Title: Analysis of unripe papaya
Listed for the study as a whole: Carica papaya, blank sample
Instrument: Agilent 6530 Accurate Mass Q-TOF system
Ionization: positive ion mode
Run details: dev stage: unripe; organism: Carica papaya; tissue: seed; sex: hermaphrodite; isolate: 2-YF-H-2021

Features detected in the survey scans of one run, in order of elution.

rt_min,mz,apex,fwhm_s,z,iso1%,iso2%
38.53,444.391,1.4e3,4,-,-,-
38.53,512.413,1.2e3,5,-,-,-
38.53,452.316,1.3e3,1,-,-,-
38.53,469.358,1.5e3,10,1,40,-
38.54,834.233,1.8e3,36,-,-,-
38.58,663.455,1.3e3,4,-,-,-
38.58,228.194,3.4e3,60,1,23,-
38.59,312.359,1.3e3,8,-,-,-
38.61,449.330,1.3e3,7,-,-,-
38.62,659.403,1.2e3,4,-,-,-
38.62,447.344,1.9e3,15,1,40,-
38.62,572.429,1.4e3,26,1,44,-
38.62,489.393,1.2e3,47,-,-,-
38.64,230.245,1.4e3,18,-,-,-
38.65,444.393,1.7e3,1,-,-,-
38.65,452.318,1.2e3,7,-,-,-
38.67,833.234,2.0e3,35,-,-,-
38.67,172.096,2.0e3,25,-,-,-
38.69,392.285,2.6e3,31,-,-,-
38.70,254.207,1.2e3,6,-,-,-
38.71,685.197,1.4e3,63,-,-,-
38.72,444.391,1.7e3,6,-,-,-
38.72,428.378,1.3e3,5,-,-,-
38.72,179.069,1.3e3,17,-,-,-
38.76,663.460,1.6e3,11,-,-,-
38.77,452.319,1.3e3,2,-,-,-
38.78,226.180,1.7e3,3,-,-,-
38.79,444.393,1.6e3,7,-,-,-
38.80,279.157,2.5e3,35,1,22,-
38.80,628.371,1.3e3,14,-,-,-
38.80,428.375,1.2e3,9,-,-,-
38.80,835.232,1.2e3,25,-,-,-
38.80,172.096,1.9e3,11,-,-,-
38.80,449.326,1.4e3,8,-,-,-
38.80,230.244,1.3e3,21,-,-,-
38.82,572.422,2.0e3,16,-,-,-
38.83,447.343,1.6e3,20,-,-,-
38.83,663.463,1.2e3,2,1,49,-
38.84,112.085,2.1e3,6,-,-,-
38.84,130.048,1.7e3,3,-,-,-
